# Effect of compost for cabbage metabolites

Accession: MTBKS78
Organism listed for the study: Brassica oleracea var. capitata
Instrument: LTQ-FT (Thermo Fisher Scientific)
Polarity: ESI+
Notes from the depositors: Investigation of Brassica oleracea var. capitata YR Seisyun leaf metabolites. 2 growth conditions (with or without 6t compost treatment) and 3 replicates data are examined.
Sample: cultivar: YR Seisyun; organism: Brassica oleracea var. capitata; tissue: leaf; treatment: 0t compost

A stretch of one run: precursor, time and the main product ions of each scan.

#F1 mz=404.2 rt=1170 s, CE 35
{"masses": [207.1, 225.1, 241.9],
 "heights": [3726, 10000, 712]}

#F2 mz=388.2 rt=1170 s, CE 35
{"masses": [148.4, 149.2, 190.3, 207.2, 208.2, 224.5, 225.5, 226.1, 228.9, 267.4, 307.1, 325.6, 347.0, 351.8, 369.5, 370.3, 371.3],
 "heights": [544, 552, 909, 3081, 5332, 800, 543, 1053, 543, 603, 886, 881, 523, 784, 1471, 3445, 10000]}

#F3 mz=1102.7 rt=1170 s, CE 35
{"masses": [339.2, 485.3, 486.2, 514.3, 598.4, 607.3, 647.3, 648.3, 665.3, 666.3, 891.5, 892.4, 893.4, 1043.5, 1044.4, 1083.6, 1084.7],
 "heights": [517, 2666, 1672, 407, 424, 831, 3066, 1168, 10000, 3645, 652, 884, 434, 745, 1152, 2678, 2532]}

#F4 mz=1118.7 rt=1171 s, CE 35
{"masses": [782.3, 959.9, 1035.2, 1043.3],
 "heights": [510, 8989, 10000, 3667]}

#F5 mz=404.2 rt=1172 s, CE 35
{"masses": [207.1, 225.0, 242.0],
 "heights": [3557, 10000, 1060]}

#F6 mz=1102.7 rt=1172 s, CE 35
{"masses": [339.1, 391.4, 485.2, 486.3, 607.2, 647.3, 648.3, 665.3, 666.3, 891.3, 892.4, 970.5, 971.5, 1043.4, 1044.4, 1083.7, 1084.6],
 "heights": [508, 528, 2035, 1283, 897, 3086, 1796, 10000, 4060, 686, 812, 403, 409, 1329, 1048, 1952, 2095]}

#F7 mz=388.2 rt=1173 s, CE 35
{"masses": [208.2, 225.2, 226.1, 274.3, 306.9, 308.8, 338.3, 342.3, 347.4, 352.1, 353.0, 355.4, 370.1, 371.2, 372.9],
 "heights": [1128, 661, 852, 452, 409, 927, 456, 510, 824, 609, 685, 832, 3547, 10000, 999]}

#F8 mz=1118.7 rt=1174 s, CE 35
{"masses": [649.7, 828.1, 894.7, 912.1, 969.1, 1013.0, 1036.9, 1082.6],
 "heights": [4043, 2426, 5356, 3442, 10000, 7324, 1646, 5024]}

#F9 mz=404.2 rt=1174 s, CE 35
{"masses": [123.3, 175.1, 207.2, 225.0, 241.4, 244.4, 247.3, 280.0, 284.7, 303.1, 315.2, 360.1, 368.4, 374.4, 385.9, 396.2],
 "heights": [964, 509, 1238, 10000, 1111, 639, 456, 654, 1537, 1951, 840, 1306, 1110, 1122, 1716, 1565]}

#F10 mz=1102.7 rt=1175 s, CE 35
{"masses": [339.2, 485.2, 486.4, 504.2, 607.4, 608.3, 632.3, 647.2, 648.3, 665.2, 666.3, 745.4, 892.3, 971.7, 1043.4, 1044.4, 1083.6, 1084.6],
 "heights": [545, 1720, 1464, 427, 1010, 576, 416, 3235, 2030, 10000, 5757, 423, 1196, 452, 1589, 1390, 1688, 2639]}

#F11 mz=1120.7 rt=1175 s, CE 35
{"masses": [570.2, 620.7, 682.4, 750.1, 765.3, 766.1, 791.3, 863.6, 878.0, 879.1, 890.1, 907.4, 990.3, 1010.4, 1011.1, 1056.7, 1093.7, 1103.9],
 "heights": [3677, 2927, 2910, 1387, 1047, 2295, 1047, 1202, 10000, 6660, 6724, 5894, 6865, 1108, 1840, 1791, 6470, 822]}

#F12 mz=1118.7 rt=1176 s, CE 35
{"masses": [469.8, 647.2, 1021.9],
 "heights": [8267, 4932, 10000]}

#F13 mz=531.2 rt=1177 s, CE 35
{"masses": [175.2, 207.1, 351.1, 369.0],
 "heights": [1475, 8818, 2969, 10000]}

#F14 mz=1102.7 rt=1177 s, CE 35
{"masses": [339.2, 485.3, 486.3, 487.2, 504.4, 607.2, 647.3, 648.3, 665.3, 666.3, 891.5, 892.4, 971.6, 989.4, 1043.3, 1044.5, 1083.6, 1084.6],
 "heights": [1093, 2446, 1578, 713, 558, 991, 2783, 2031, 10000, 6235, 556, 1121, 854, 520, 1042, 1976, 1625, 3833]}

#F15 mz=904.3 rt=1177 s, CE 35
{"masses": [353.8, 408.1, 662.2, 708.3, 718.2, 723.9, 725.8, 772.6, 789.5, 797.6, 801.9, 808.1, 834.2, 836.6, 851.7, 863.0, 886.1, 890.9],
 "heights": [1333, 2429, 2678, 4390, 2083, 2068, 3267, 4998, 1466, 2800, 4875, 1356, 2421, 2971, 2913, 7778, 10000, 5078]}

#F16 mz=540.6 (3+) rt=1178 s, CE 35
{"masses": [158.9, 226.4, 369.0, 378.4, 400.9, 413.8, 435.4, 448.6, 485.1, 494.6, 503.2, 509.5, 522.1, 524.7, 574.2, 656.1, 699.4, 736.5],
 "heights": [480, 2478, 2257, 1218, 1340, 1284, 5889, 10000, 1095, 1776, 2394, 5776, 2092, 2681, 1776, 2571, 1211, 7202]}

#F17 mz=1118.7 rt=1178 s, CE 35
{"masses": [882.5, 962.6, 1016.7],
 "heights": [2498, 10000, 5894]}

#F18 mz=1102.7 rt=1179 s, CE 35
{"masses": [339.2, 485.3, 486.3, 487.2, 607.2, 608.3, 647.3, 648.3, 665.2, 666.3, 891.5, 892.4, 893.5, 971.5, 1043.7, 1044.5, 1083.6, 1084.7],
 "heights": [645, 2463, 2251, 481, 802, 815, 2917, 2744, 10000, 8198, 490, 1404, 419, 715, 1429, 1975, 1337, 4341]}

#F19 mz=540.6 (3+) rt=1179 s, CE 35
{"masses": [225.1, 308.1, 378.1, 404.9, 414.0, 453.9, 497.0, 498.0, 509.7, 512.3, 523.5, 526.0, 532.5, 617.7, 723.2, 736.6, 744.3, 908.3],
 "heights": [945, 898, 3269, 1382, 685, 2454, 633, 977, 3276, 756, 706, 1063, 980, 1216, 659, 10000, 2698, 970]}

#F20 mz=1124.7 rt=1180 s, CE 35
{"masses": [994.6, 995.5, 1065.6, 1066.6, 1105.7, 1106.6],
 "heights": [541, 625, 6748, 10000, 1664, 2461]}

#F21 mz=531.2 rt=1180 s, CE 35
{"masses": [175.1, 207.2, 351.0, 369.0, 431.7, 476.2, 513.5],
 "heights": [1039, 10000, 4329, 7495, 481, 653, 897]}

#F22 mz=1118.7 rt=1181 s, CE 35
{"masses": [573.3, 768.7, 845.7, 920.1, 934.8, 972.2, 1015.1],
 "heights": [2192, 3887, 796, 1322, 3342, 10000, 2423]}

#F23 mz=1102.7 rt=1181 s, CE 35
{"masses": [339.2, 485.3, 486.3, 536.4, 599.4, 607.4, 608.3, 647.3, 648.3, 665.3, 666.3, 892.4, 893.3, 971.6, 1043.4, 1044.4, 1083.5, 1084.7],
 "heights": [688, 2229, 2324, 630, 613, 1221, 1288, 2156, 3069, 10000, 9771, 1172, 573, 546, 843, 2354, 914, 4409]}

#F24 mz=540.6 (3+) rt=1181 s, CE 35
{"masses": [171.4, 216.7, 269.2, 281.1, 316.4, 321.3, 379.2, 395.2, 460.1, 464.3, 483.3, 516.4, 522.2, 523.0, 523.7, 531.4, 663.2, 736.4],
 "heights": [3108, 1869, 2413, 2751, 4097, 2839, 2625, 3809, 3508, 3301, 2705, 3865, 3481, 10000, 3738, 1924, 4387, 5010]}

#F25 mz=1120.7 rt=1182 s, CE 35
{"masses": [452.2, 619.2, 651.7, 696.5, 778.0, 867.4, 878.2, 890.3, 926.0, 962.5, 989.9, 990.6, 994.6, 1007.4, 1010.5, 1058.6, 1093.7],
 "heights": [823, 7842, 1049, 4663, 1832, 3574, 9966, 2527, 4399, 6274, 5098, 1203, 3862, 5205, 1926, 10000, 1808]}

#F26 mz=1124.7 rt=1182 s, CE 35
{"masses": [994.6, 995.6, 1065.7, 1066.6, 1105.7, 1106.7],
 "heights": [662, 697, 10000, 9771, 2145, 2323]}

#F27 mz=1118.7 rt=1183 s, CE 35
{"masses": [394.1, 502.9, 554.9, 764.5, 900.5, 956.7, 962.0, 1056.5, 1085.2],
 "heights": [1576, 774, 4951, 2426, 946, 5288, 1219, 10000, 3452]}

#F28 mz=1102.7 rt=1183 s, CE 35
{"masses": [339.2, 485.3, 486.3, 504.3, 514.4, 607.2, 608.3, 647.3, 648.4, 665.2, 666.4, 891.5, 892.4, 971.4, 1043.6, 1044.5, 1083.7, 1084.7],
 "heights": [846, 2465, 2195, 686, 624, 1382, 768, 3259, 3081, 10000, 6323, 734, 1482, 978, 1454, 1910, 2549, 2913]}

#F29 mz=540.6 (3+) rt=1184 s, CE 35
{"masses": [327.1, 383.3, 442.5, 444.4, 491.5, 498.2, 513.3, 522.2, 525.9, 545.0, 626.1, 680.1, 736.7, 809.3, 1178.9, 1223.1],
 "heights": [604, 1080, 649, 1180, 3396, 858, 870, 1237, 4060, 546, 709, 1670, 10000, 1174, 593, 873]}

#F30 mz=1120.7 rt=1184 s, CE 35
{"masses": [456.0, 609.5, 662.5, 775.4, 777.9, 793.3, 798.3, 878.1, 889.9, 914.5, 964.6, 990.1, 990.8, 1002.6, 1025.2, 1028.3, 1058.0, 1093.3],
 "heights": [1096, 1392, 1628, 2510, 1577, 3237, 1420, 3691, 1265, 2205, 2267, 10000, 1409, 1937, 2981, 2244, 2981, 1000]}

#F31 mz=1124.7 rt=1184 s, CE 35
{"masses": [994.6, 995.6, 1037.6, 1038.7, 1065.7, 1066.7, 1095.6, 1105.7, 1106.7],
 "heights": [722, 811, 405, 423, 10000, 9824, 449, 2106, 2489]}

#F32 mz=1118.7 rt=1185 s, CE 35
{"masses": [542.1, 707.2, 909.1, 914.0, 1100.7],
 "heights": [913, 10000, 859, 1225, 8809]}

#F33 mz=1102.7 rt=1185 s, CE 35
{"masses": [339.1, 485.4, 486.3, 607.3, 647.3, 648.4, 665.2, 666.3, 834.3, 891.3, 892.3, 971.7, 1043.3, 1044.4, 1083.5, 1084.6],
 "heights": [633, 2039, 1394, 1037, 2844, 1151, 10000, 3508, 463, 1044, 1000, 471, 1404, 1061, 2073, 2448]}

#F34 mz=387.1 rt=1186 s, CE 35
{"masses": [203.2, 207.0, 211.2, 219.2, 219.9, 225.3, 231.1, 333.3, 338.6, 341.1, 350.9, 353.9, 355.1, 356.0, 367.9, 369.0, 371.2, 377.9],
 "heights": [556, 6895, 725, 528, 467, 748, 913, 481, 969, 642, 494, 1396, 651, 852, 1504, 10000, 2208, 964]}

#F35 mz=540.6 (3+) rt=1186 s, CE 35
{"masses": [207.4, 230.2, 261.4, 297.2, 312.4, 365.5, 378.0, 398.1, 411.1, 451.1, 476.3, 504.2, 522.7, 531.5, 658.4, 674.3, 706.8, 736.2],
 "heights": [3125, 2067, 3894, 3306, 4404, 2496, 5161, 2527, 2820, 10000, 5732, 3521, 1851, 8677, 6968, 3335, 2817, 5664]}

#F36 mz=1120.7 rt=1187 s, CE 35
{"masses": [515.2, 670.6, 778.0, 789.4, 836.3, 878.4, 912.4, 930.1, 964.6, 982.5, 990.0, 991.5, 994.7, 1007.6, 1010.4, 1021.7, 1062.8, 1093.9],
 "heights": [1285, 2158, 1006, 1000, 2434, 2314, 1388, 732, 1381, 2008, 10000, 1979, 3523, 3538, 717, 7568, 1301, 3018]}

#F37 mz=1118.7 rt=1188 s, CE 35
{"masses": [708.2, 894.2, 946.0, 946.6, 987.4, 1018.2, 1021.5, 1100.5],
 "heights": [2411, 5781, 4844, 8521, 2050, 8843, 2434, 10000]}

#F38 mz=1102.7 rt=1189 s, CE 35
{"masses": [339.2, 485.3, 486.4, 514.2, 607.4, 608.5, 647.3, 648.4, 665.2, 666.3, 891.6, 892.4, 893.3, 971.5, 1043.4, 1044.5, 1083.5, 1084.6],
 "heights": [641, 2340, 1722, 419, 1155, 508, 2969, 2234, 10000, 5459, 823, 1045, 509, 448, 1186, 1442, 2260, 3137]}

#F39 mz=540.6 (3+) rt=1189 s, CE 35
{"masses": [258.3, 272.5, 289.4, 290.1, 310.0, 312.4, 327.3, 395.5, 409.1, 411.2, 423.2, 424.9, 441.2, 486.4, 509.7, 522.5, 736.2, 866.2],
 "heights": [1451, 2542, 1443, 2140, 1786, 1082, 1815, 3054, 1376, 2018, 2852, 1108, 1486, 1179, 8164, 9976, 10000, 1506]}

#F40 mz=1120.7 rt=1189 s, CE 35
{"masses": [412.5, 530.0, 667.3, 765.5, 790.1, 797.5, 874.5, 879.6, 890.2, 964.7, 973.6, 990.1, 995.0, 1007.9, 1025.4, 1063.1, 1093.5, 1102.3],
 "heights": [997, 3018, 1790, 3452, 820, 627, 446, 607, 3271, 4285, 4646, 10000, 1603, 2876, 526, 2764, 2406, 4338]}

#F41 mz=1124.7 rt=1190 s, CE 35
{"masses": [994.6, 995.7, 1038.7, 1065.7, 1066.7, 1096.7, 1105.7, 1106.6],
 "heights": [754, 726, 426, 9570, 10000, 450, 2163, 2573]}

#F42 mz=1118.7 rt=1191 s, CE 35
{"masses": [493.8, 520.3, 789.2, 859.4, 972.7, 983.0, 1032.6, 1045.8, 1082.5, 1100.1],
 "heights": [739, 1080, 1602, 4092, 10000, 4624, 7490, 2839, 2230, 3254]}

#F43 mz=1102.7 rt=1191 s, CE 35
{"masses": [339.2, 485.3, 486.2, 487.3, 504.3, 514.2, 607.3, 647.3, 648.3, 665.3, 666.4, 892.4, 971.5, 989.6, 1043.4, 1044.5, 1083.5, 1084.5],
 "heights": [847, 1835, 1865, 554, 696, 485, 1097, 2354, 3025, 10000, 7886, 1227, 828, 729, 505, 3196, 927, 4524]}

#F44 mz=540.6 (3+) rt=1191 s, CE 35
{"masses": [183.1, 334.1, 366.2, 379.2, 441.0, 491.4, 496.6, 497.8, 505.0, 509.6, 522.0, 523.5, 613.1, 680.2, 682.4, 736.4, 737.2, 1282.9],
 "heights": [652, 1038, 443, 742, 427, 787, 462, 900, 528, 446, 443, 1204, 449, 912, 1538, 10000, 448, 842]}

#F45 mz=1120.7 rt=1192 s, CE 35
{"masses": [560.2, 620.2, 654.3, 763.2, 768.5, 857.7, 863.2, 878.1, 892.2, 939.4, 990.0, 1007.7, 1010.8, 1070.5, 1077.9, 1093.6, 1102.5, 1110.4],
 "heights": [1825, 1622, 1453, 1163, 874, 879, 1039, 1444, 4766, 1926, 10000, 2761, 1907, 2700, 6812, 9062, 871, 826]}

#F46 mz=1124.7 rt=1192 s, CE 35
{"masses": [994.5, 995.7, 1065.7, 1066.7, 1105.6, 1106.7],
 "heights": [534, 635, 6782, 10000, 1267, 2734]}

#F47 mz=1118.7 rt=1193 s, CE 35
{"masses": [353.9, 598.3, 791.3, 924.6, 962.7, 1056.7, 1063.9, 1070.4],
 "heights": [6992, 6396, 4329, 8755, 6064, 9956, 10000, 2448]}

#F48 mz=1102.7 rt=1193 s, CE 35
{"masses": [339.2, 485.3, 486.3, 607.4, 608.3, 647.2, 648.3, 665.3, 666.3, 745.4, 891.5, 892.4, 893.4, 971.5, 1043.6, 1044.6, 1083.6, 1084.7],
 "heights": [670, 2218, 1877, 928, 549, 2888, 1981, 10000, 6313, 613, 693, 812, 571, 692, 1832, 1274, 2272, 3833]}

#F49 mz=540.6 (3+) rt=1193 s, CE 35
{"masses": [377.8, 381.6, 393.3, 404.8, 411.3, 422.3, 423.4, 459.8, 478.9, 512.3, 522.3, 523.5, 525.0, 525.6, 635.9, 699.1, 736.5, 877.4],
 "heights": [3550, 2600, 7266, 3467, 7368, 1897, 1542, 4243, 4341, 2173, 10000, 3835, 3274, 4175, 1671, 3975, 4458, 1605]}

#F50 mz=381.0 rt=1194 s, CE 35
{"masses": [312.0, 313.0],
 "heights": [2825, 10000]}

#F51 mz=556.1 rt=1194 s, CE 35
{"masses": [162.1, 409.9, 539.3],
 "heights": [1185, 10000, 425]}

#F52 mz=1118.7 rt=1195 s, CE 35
{"masses": [418.3, 450.2, 657.1, 681.4, 811.0],
 "heights": [3252, 9092, 1598, 4832, 10000]}

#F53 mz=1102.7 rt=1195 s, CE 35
{"masses": [339.3, 485.3, 486.3, 504.4, 607.3, 608.2, 632.2, 647.3, 648.3, 665.3, 666.4, 875.4, 891.6, 892.5, 971.5, 1044.4, 1083.8, 1084.7],
 "heights": [1069, 2271, 1545, 592, 1088, 598, 580, 3169, 2247, 10000, 8184, 643, 1084, 1063, 981, 2622, 1737, 5103]}

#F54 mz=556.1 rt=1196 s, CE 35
{"masses": [162.1, 410.0, 531.7, 534.8],
 "heights": [1949, 10000, 699, 461]}

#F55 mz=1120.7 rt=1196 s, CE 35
{"masses": [442.5, 500.4, 528.3, 715.8, 766.4, 855.9, 858.2, 879.2, 889.9, 910.0, 990.1, 992.8, 1007.8, 1010.4, 1062.5, 1093.6, 1094.4, 1101.0],
 "heights": [2297, 4866, 2600, 1132, 2900, 2603, 3613, 1159, 6587, 1407, 7256, 3572, 8413, 1642, 2942, 10000, 975, 1312]}

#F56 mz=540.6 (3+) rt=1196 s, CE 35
{"masses": [214.6, 341.5, 357.2, 391.2, 393.2, 394.3, 401.4, 411.2, 412.2, 477.3, 512.5, 522.3, 688.6, 728.0, 736.4, 738.1, 907.3, 974.2],
 "heights": [2000, 3293, 1605, 1276, 2083, 1293, 1226, 3154, 1870, 1274, 2026, 3716, 1781, 1432, 10000, 2698, 4451, 1192]}

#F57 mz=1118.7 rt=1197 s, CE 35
{"masses": [499.3, 525.9, 553.3, 605.3, 609.5, 638.8, 776.4, 1073.9, 1084.0, 1102.9, 1118.5],
 "heights": [5166, 2092, 5591, 2913, 2081, 5049, 2993, 10000, 4124, 3203, 7261]}

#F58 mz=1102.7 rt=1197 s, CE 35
{"masses": [339.2, 485.3, 486.3, 598.3, 607.4, 608.4, 647.3, 648.4, 665.2, 666.3, 891.3, 892.3, 971.6, 1043.5, 1044.5, 1074.5, 1083.5, 1084.5],
 "heights": [762, 2379, 1699, 476, 1173, 609, 3284, 1331, 10000, 5557, 500, 1234, 594, 1257, 1385, 434, 1716, 2742]}

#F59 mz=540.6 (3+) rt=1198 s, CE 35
{"masses": [198.1, 264.3, 272.2, 310.1, 361.3, 378.5, 393.2, 410.1, 411.2, 457.7, 459.4, 465.3, 522.2, 522.9, 616.5, 639.0, 736.4, 784.6],
 "heights": [3499, 4119, 3901, 4534, 2393, 1686, 4399, 3665, 2734, 1993, 2262, 1687, 2883, 10000, 6660, 3359, 3721, 1520]}

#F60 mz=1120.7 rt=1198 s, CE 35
{"masses": [439.0, 481.9, 651.7, 878.0, 879.1, 889.8, 912.5, 948.8, 990.1, 994.7, 1006.6, 1007.8, 1021.8, 1032.9, 1056.7, 1077.9, 1093.9, 1101.9],
 "heights": [980, 1152, 980, 2166, 1876, 1879, 1093, 673, 10000, 898, 748, 3921, 1257, 709, 1063, 2664, 1586, 1133]}

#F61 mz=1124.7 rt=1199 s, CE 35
{"masses": [994.6, 995.7, 1065.6, 1066.6, 1105.6, 1106.6],
 "heights": [549, 610, 7207, 10000, 1539, 2556]}

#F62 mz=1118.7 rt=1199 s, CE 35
{"masses": [343.3, 541.4, 636.8, 671.0, 877.6, 986.4, 1058.6, 1101.0],
 "heights": [1697, 10000, 3840, 4666, 6011, 1475, 7202, 2471]}

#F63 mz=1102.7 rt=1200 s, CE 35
{"masses": [339.2, 485.4, 486.2, 504.3, 598.4, 607.4, 647.3, 648.4, 665.3, 666.4, 891.2, 892.4, 989.5, 1043.4, 1044.5, 1083.5, 1084.6],
 "heights": [674, 2125, 2074, 567, 439, 1052, 2717, 1813, 10000, 4937, 545, 1131, 471, 1281, 1512, 1666, 3315]}

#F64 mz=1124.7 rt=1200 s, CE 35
{"masses": [994.6, 995.7, 1038.6, 1065.7, 1066.7, 1105.6, 1106.6],
 "heights": [713, 801, 425, 7949, 10000, 1794, 2479]}

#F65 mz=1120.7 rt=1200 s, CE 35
{"masses": [359.2, 651.7, 666.1, 678.2, 778.1, 836.7, 851.5, 879.6, 891.2, 908.0, 928.7, 964.6, 976.3, 989.9, 1007.6, 1056.1, 1071.2, 1093.7],
 "heights": [1101, 3330, 1080, 2034, 1434, 2568, 1257, 1808, 3198, 1255, 2656, 1456, 1306, 10000, 5024, 1412, 2286, 2471]}

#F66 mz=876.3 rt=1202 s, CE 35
{"masses": [290.8, 351.0, 369.0, 530.9, 602.0, 651.9, 744.5, 782.4, 820.3, 853.5, 858.3],
 "heights": [436, 1653, 5303, 10000, 449, 424, 645, 599, 859, 1054, 761]}

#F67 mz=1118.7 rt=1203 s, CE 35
{"masses": [634.4, 823.9, 844.0, 866.4, 948.7, 1100.6],
 "heights": [1163, 3167, 1246, 3354, 2651, 10000]}

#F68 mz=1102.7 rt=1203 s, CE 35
{"masses": [339.2, 485.3, 486.3, 607.2, 608.2, 647.3, 648.4, 665.3, 666.2, 891.4, 892.4, 1043.4, 1044.5, 1083.6, 1084.7],
 "heights": [828, 1753, 1415, 933, 426, 2842, 1587, 10000, 3633, 728, 966, 1290, 1142, 2229, 2101]}

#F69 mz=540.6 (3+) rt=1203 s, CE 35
{"masses": [309.8, 327.5, 402.2, 411.1, 419.4, 450.8, 486.5, 491.6, 492.9, 497.8, 511.5, 512.6, 524.5, 525.4, 528.4, 555.1, 736.4, 982.4],
 "heights": [945, 1046, 1149, 1140, 1493, 2469, 823, 1238, 2369, 1093, 984, 2092, 820, 1416, 2742, 1630, 10000, 961]}

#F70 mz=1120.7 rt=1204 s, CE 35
{"masses": [314.3, 342.9, 426.3, 509.2, 544.4, 563.1, 779.8, 836.7, 878.1, 879.3, 990.3, 994.4, 1010.7, 1022.7, 1069.3, 1078.0, 1092.7, 1093.7],
 "heights": [1476, 2262, 2537, 2281, 5459, 2612, 1644, 1395, 4534, 3586, 10000, 2537, 2808, 1444, 9502, 1780, 1421, 5654]}

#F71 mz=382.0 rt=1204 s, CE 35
{"masses": [313.5, 314.1],
 "heights": [2759, 10000]}

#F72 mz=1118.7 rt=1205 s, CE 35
{"masses": [525.2, 543.9, 666.6, 731.3, 807.6, 956.6, 957.4, 998.6, 1061.1, 1074.9, 1103.1],
 "heights": [2009, 2450, 650, 2539, 1281, 10000, 3464, 1045, 8599, 2124, 3130]}

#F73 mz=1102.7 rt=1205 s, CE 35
{"masses": [485.2, 486.3, 607.2, 608.3, 647.3, 648.4, 665.3, 666.3, 891.4, 892.4, 893.3, 971.6, 988.5, 989.5, 1043.4, 1044.4, 1083.6, 1084.5],
 "heights": [2444, 2043, 704, 945, 2874, 2751, 10000, 7632, 606, 1050, 782, 767, 597, 582, 648, 2766, 1676, 4402]}

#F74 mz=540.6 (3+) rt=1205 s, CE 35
{"masses": [196.3, 284.2, 310.1, 388.2, 397.2, 406.1, 419.1, 443.1, 456.9, 499.7, 517.4, 522.4, 523.2, 526.3, 529.5, 736.5, 808.5, 936.9],
 "heights": [3464, 5659, 7104, 2688, 3416, 3923, 6191, 7847, 3779, 6436, 6504, 7529, 10000, 3635, 3516, 9360, 3364, 3015]}
